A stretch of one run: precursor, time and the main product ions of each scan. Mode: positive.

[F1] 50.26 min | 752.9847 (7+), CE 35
strong (>30%): 1999.0315 958.8593 934.3145 887.1417 846.3558 821.5298 818.1255 767.4944 717.9134 709.8774
medium (5-30%): 1966.9144 864.0331 844.5452 800.1803

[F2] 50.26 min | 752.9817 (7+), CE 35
strong (>30%): 1991.8500 1990.2509 1986.2692 1970.9474 959.0310 934.2595 886.9573 821.5795 818.0506 800.4033
medium (5-30%): 1994.0631 1933.9109 846.4312 767.5060

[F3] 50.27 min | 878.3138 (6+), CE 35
strong (>30%): 1976.0314 1026.5132 958.9351 934.2820
medium (5-30%): 1935.6429 1893.6575 1054.7537 1012.1936 959.7639 919.7609 864.2929 767.6324 746.5200 718.0814

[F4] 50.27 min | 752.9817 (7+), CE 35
strong (>30%): 933.9626 821.4477 817.9901 800.2776
medium (5-30%): 1934.2828 959.0632 934.6736 887.0074 864.4007 846.3643 814.1685 768.0144 767.3151 735.8569

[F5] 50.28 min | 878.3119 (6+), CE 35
strong (>30%): 958.8459 934.1408
medium (5-30%): 1988.7531 1952.1864 1916.2782 1891.7340 1026.5023 1024.0836 1011.9129 919.9260 800.3297 768.1630 767.2493 746.4534

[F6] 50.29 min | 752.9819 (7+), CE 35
strong (>30%): 1999.0018 1945.1425 1911.2745 934.1031 887.2810 846.4842 821.4315 818.1934 767.4181 718.0672
medium (5-30%): 1953.8727 934.7485 864.3231 800.3133

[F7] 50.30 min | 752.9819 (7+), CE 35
strong (>30%): 1998.8289 1996.4039 1970.1024 1963.6259 934.0686 846.3411 821.3026 800.2307
medium (5-30%): 958.7873 887.1826 817.9538 767.2377 740.4416 735.9161

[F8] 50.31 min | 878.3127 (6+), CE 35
strong (>30%): 1976.2697 1026.3558 958.7977 934.0450
medium (5-30%): 1946.6003 1926.3177 1022.1795 1011.9529 920.0188 902.3659 846.2440 833.2741 759.7913 717.9827

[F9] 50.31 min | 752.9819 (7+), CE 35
strong (>30%): 934.7998 933.9448 887.2221 821.5086 818.2241 800.4485 767.8663 718.2488 710.2444
medium (5-30%): 1982.5800 846.8748 846.1960 822.4606 795.9681

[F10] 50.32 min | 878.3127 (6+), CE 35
strong (>30%): 1026.7441 958.9504 934.1432
medium (5-30%): 1947.2380 1928.6501 1012.4216 960.0132 934.7561 927.7473 920.1769 846.8130 767.3467 746.4577 718.1833

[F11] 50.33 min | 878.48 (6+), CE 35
strong (>30%): 1979.6384 1924.4255
medium (5-30%): 1998.0900 1989.9646 1928.6874 1838.9808 1054.9657 1026.2617 958.7977 933.8465 919.6868 887.2601 846.3101 844.0982

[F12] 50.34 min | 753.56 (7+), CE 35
strong (>30%): 934.2411 887.1621 846.5190 821.5392 818.2718 800.2886 767.5934
medium (5-30%): 958.7597 864.4954 844.1754 810.2502 795.8232 718.3823 699.1376

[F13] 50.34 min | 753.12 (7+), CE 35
strong (>30%): 1964.5447 933.9963 821.3239 818.0231
medium (5-30%): 1923.2732 1850.0968 958.7014 893.5225 886.8958 809.9230 800.0670 767.3431 709.9438 573.8035

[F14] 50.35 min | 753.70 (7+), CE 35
strong (>30%): 1987.5980 934.0912 887.0413 846.3725 821.6195 818.0342
medium (5-30%): 1954.7513 1917.7078 1910.2994 1867.2434 887.8047 800.4042 740.0165 709.7703

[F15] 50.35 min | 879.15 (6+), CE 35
strong (>30%): 1026.4978 959.0081 934.2477
medium (5-30%): 1997.3534 1995.1136 1949.8414 1915.3619 1012.7271 979.9773 959.9136 905.2571 846.4965 818.0818 718.6003

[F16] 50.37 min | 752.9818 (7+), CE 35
strong (>30%): 1989.7650 1972.3243 934.1574 821.5890
medium (5-30%): 1911.2579 959.2020 935.0026 887.6406 818.5981 817.9604 810.2934 768.2952 703.9243 574.0268

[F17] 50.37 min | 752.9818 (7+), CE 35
strong (>30%): 1994.1521 1990.2097 1937.0094 934.0738 846.1926 843.8685 821.3738 818.0060 767.4114
medium (5-30%): 1987.7585 1799.6986 886.9167 800.3147 739.9934

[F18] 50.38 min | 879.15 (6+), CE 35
strong (>30%): 959.0186 934.2823
medium (5-30%): 1967.6012 1944.2527 1859.6842 1027.0751 1026.3589 1012.3662 927.7693 920.0622 902.0535 818.2247 746.4017 718.2743

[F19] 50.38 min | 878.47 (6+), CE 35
strong (>30%): 1026.3835 958.8184 933.9427
medium (5-30%): 1977.6838 1961.7448 1937.0243 1912.6469 1022.1114 1012.0718 962.5737 905.2303 901.7054 760.1776 718.1048

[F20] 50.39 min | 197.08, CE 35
strong (>30%): 154.9437

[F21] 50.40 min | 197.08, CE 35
strong (>30%): 154.9282

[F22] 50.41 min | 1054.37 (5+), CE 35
strong (>30%): 1986.9840 1980.3651 1973.4563 1955.4563 1907.1774 1278.0317 1224.4780 1159.3325 1131.0969 1026.3651 1012.2058
medium (5-30%): 1991.2018 1131.8596 1090.4333

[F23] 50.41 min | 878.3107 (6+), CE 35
strong (>30%): 1026.5839 959.1241 934.0500
medium (5-30%): 1861.3400 1012.7687 935.5740 934.6641 927.8445 901.5576 864.4012 846.3576 818.2969 767.5836 746.3841

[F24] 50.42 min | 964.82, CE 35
strong (>30%): 952.5815 935.2662 876.8560 804.9521
medium (5-30%): 953.1990 932.3337 914.9129 892.4141 818.6016 659.1450 657.5606 645.3013 592.2886 260.0674

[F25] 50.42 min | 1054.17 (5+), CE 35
strong (>30%): 1277.9030 1159.3319 1131.0229
medium (5-30%): 1997.4735 1973.6876 1934.8947 1926.3217 1846.3876 1244.8905 1182.8171 1090.1462 1027.3771 1026.3431 852.6140

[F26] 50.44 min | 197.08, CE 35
strong (>30%): 154.9409

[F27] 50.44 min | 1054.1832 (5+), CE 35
strong (>30%): 1926.8236 1159.4576 1131.1559 1026.4030
medium (5-30%): 1278.3604 1245.3276 1224.4208 1116.7330 1112.6331 1027.0323 1023.9961 1012.1678 985.7650 746.4258

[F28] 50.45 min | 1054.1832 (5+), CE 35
strong (>30%): 1984.3539 1877.3519 1130.8556 1026.4414
medium (5-30%): 1979.6588 1976.3370 1974.8907 1897.9545 1159.4231 1131.7896 1116.7734 1012.0774 934.3088 746.4456

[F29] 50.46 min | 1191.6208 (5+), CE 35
strong (>30%): 1993.6073 1935.8835
medium (5-30%): 1992.7675 1953.3163 1910.2135 1874.8566 1869.8060 1830.9459 1819.9153 1818.4142 1658.4927 1406.3624 1315.9510 1241.2426

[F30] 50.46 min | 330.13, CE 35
strong (>30%): 193.0430
medium (5-30%): 160.8855 138.0571

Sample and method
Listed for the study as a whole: food metagenome, blank sample
Acquired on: LTQ-FT (Thermo Fisher Scientific)
Sample: food: Pork sausage Vienna; organism: food metagenome
Dataset: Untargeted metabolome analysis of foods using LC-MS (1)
